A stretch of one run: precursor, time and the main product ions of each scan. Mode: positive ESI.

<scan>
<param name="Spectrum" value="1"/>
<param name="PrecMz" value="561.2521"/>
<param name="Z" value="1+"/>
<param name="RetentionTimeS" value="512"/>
<ions>
<peak MZ="345.107" i="29"/>
<peak MZ="373.237" i="100"/>
<peak MZ="429.361" i="34"/>
<peak MZ="516.269" i="23"/>
<peak MZ="525.282" i="25"/>
<peak MZ="532.146" i="23"/>
<peak MZ="542.210" i="46"/>
<peak MZ="543.217" i="76"/>
<peak MZ="544.160" i="23"/>
<peak MZ="551.911" i="32"/>
</ions>
</scan>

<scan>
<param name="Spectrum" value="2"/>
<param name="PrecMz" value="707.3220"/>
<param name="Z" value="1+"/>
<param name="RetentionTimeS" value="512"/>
<ions>
<peak MZ="286.115" i="21"/>
<peak MZ="325.152" i="15"/>
<peak MZ="383.175" i="100"/>
<peak MZ="384.125" i="24"/>
<peak MZ="422.205" i="15"/>
<peak MZ="440.191" i="77"/>
<peak MZ="441.120" i="18"/>
<peak MZ="592.316" i="52"/>
<peak MZ="593.286" i="19"/>
<peak MZ="689.309" i="7"/>
</ions>
</scan>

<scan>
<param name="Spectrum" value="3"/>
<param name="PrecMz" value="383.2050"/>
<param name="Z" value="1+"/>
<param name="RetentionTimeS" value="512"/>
<ions>
<peak MZ="142.151" i="2"/>
<peak MZ="171.052" i="7"/>
<peak MZ="173.075" i="15"/>
<peak MZ="211.152" i="7"/>
<peak MZ="268.157" i="6"/>
<peak MZ="280.040" i="2"/>
<peak MZ="286.116" i="100"/>
<peak MZ="287.146" i="14"/>
<peak MZ="296.126" i="6"/>
<peak MZ="365.148" i="2"/>
</ions>
</scan>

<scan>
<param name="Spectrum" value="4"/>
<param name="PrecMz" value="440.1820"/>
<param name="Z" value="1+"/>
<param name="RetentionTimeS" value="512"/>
<ions>
<peak MZ="171.054" i="10"/>
<peak MZ="250.094" i="6"/>
<peak MZ="268.062" i="17"/>
<peak MZ="286.105" i="98"/>
<peak MZ="287.112" i="14"/>
<peak MZ="325.171" i="100"/>
<peak MZ="326.141" i="12"/>
<peak MZ="383.177" i="8"/>
<peak MZ="422.166" i="38"/>
<peak MZ="423.275" i="16"/>
</ions>
</scan>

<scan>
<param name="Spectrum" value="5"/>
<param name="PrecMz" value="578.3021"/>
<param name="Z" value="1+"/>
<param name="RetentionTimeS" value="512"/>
<ions>
<peak MZ="368.264" i="15"/>
<peak MZ="436.222" i="17"/>
<peak MZ="465.230" i="52"/>
<peak MZ="521.197" i="14"/>
<peak MZ="533.192" i="12"/>
<peak MZ="534.296" i="58"/>
<peak MZ="550.302" i="67"/>
<peak MZ="551.368" i="22"/>
<peak MZ="560.265" i="100"/>
<peak MZ="561.259" i="33"/>
</ions>
</scan>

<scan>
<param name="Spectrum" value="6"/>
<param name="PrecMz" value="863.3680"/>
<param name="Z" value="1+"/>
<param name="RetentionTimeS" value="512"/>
<ions>
<peak MZ="511.219" i="49"/>
<peak MZ="521.300" i="67"/>
<peak MZ="568.212" i="32"/>
<peak MZ="578.319" i="100"/>
<peak MZ="693.381" i="38"/>
<peak MZ="826.291" i="73"/>
<peak MZ="827.327" i="58"/>
<peak MZ="844.324" i="30"/>
<peak MZ="845.366" i="85"/>
<peak MZ="846.367" i="42"/>
</ions>
</scan>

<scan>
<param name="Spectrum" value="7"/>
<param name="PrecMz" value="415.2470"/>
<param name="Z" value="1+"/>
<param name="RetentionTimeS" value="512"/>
<ions>
<peak MZ="133.071" i="100"/>
<peak MZ="177.071" i="84"/>
<peak MZ="221.094" i="40"/>
<peak MZ="265.151" i="27"/>
<peak MZ="283.249" i="12"/>
<peak MZ="309.185" i="27"/>
<peak MZ="327.196" i="53"/>
<peak MZ="371.252" i="55"/>
<peak MZ="386.203" i="10"/>
<peak MZ="397.174" i="19"/>
</ions>
</scan>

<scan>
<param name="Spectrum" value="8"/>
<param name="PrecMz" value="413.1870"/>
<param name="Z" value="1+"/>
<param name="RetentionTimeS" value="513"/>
<ions>
<peak MZ="257.052" i="59"/>
<peak MZ="284.201" i="22"/>
<peak MZ="339.174" i="56"/>
<peak MZ="367.202" i="30"/>
<peak MZ="384.138" i="38"/>
<peak MZ="385.145" i="42"/>
<peak MZ="386.130" i="65"/>
<peak MZ="394.154" i="51"/>
<peak MZ="395.182" i="83"/>
<peak MZ="396.166" i="100"/>
</ions>
</scan>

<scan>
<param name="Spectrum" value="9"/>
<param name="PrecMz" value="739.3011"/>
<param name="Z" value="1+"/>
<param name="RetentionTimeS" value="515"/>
<ions>
<peak MZ="302.141" i="83"/>
<peak MZ="353.207" i="38"/>
<peak MZ="359.130" i="21"/>
<peak MZ="381.144" i="48"/>
<peak MZ="410.230" i="33"/>
<peak MZ="420.216" i="21"/>
<peak MZ="438.228" i="100"/>
<peak MZ="551.193" i="24"/>
<peak MZ="569.257" i="96"/>
<peak MZ="570.379" i="21"/>
</ions>
</scan>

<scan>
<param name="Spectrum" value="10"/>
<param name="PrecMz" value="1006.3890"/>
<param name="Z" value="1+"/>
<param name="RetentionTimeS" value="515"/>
<ions>
<peak MZ="650.244" i="38"/>
<peak MZ="718.256" i="45"/>
<peak MZ="739.254" i="58"/>
<peak MZ="794.262" i="34"/>
<peak MZ="940.264" i="95"/>
<peak MZ="952.229" i="52"/>
<peak MZ="970.285" i="100"/>
<peak MZ="987.275" i="70"/>
<peak MZ="988.269" i="74"/>
<peak MZ="989.283" i="32"/>
</ions>
</scan>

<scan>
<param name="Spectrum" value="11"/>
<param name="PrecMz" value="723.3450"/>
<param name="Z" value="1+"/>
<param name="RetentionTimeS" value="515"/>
<ions>
<peak MZ="353.241" i="16"/>
<peak MZ="381.154" i="13"/>
<peak MZ="535.216" i="20"/>
<peak MZ="553.229" i="20"/>
<peak MZ="592.152" i="18"/>
<peak MZ="648.285" i="47"/>
<peak MZ="677.305" i="14"/>
<peak MZ="695.276" i="38"/>
<peak MZ="705.305" i="100"/>
<peak MZ="706.262" i="20"/>
</ions>
</scan>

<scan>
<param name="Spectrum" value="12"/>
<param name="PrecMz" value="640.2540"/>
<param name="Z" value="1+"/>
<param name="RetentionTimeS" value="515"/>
<ions>
<peak MZ="470.164" i="6"/>
<peak MZ="472.184" i="21"/>
<peak MZ="493.196" i="14"/>
<peak MZ="498.169" i="8"/>
<peak MZ="543.291" i="20"/>
<peak MZ="569.224" i="19"/>
<peak MZ="612.282" i="100"/>
<peak MZ="613.255" i="28"/>
<peak MZ="622.273" i="53"/>
<peak MZ="623.280" i="18"/>
</ions>
</scan>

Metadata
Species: Trichophyton erinacei
MS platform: Orbitrap Fusion
Study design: Culture broth extracts of the dermatophyte Trichophyton erinacei type strain were profiled by LC-MS and molecular networking to detect beta-lactam antibiotics. A pure penicillin G standard was run for comparison.
Material: culture broth extract
Medium: Sabouraud dextrose broth
Strain: IMI 101051
Extract: HP-20 resin, acetone eluate
Study: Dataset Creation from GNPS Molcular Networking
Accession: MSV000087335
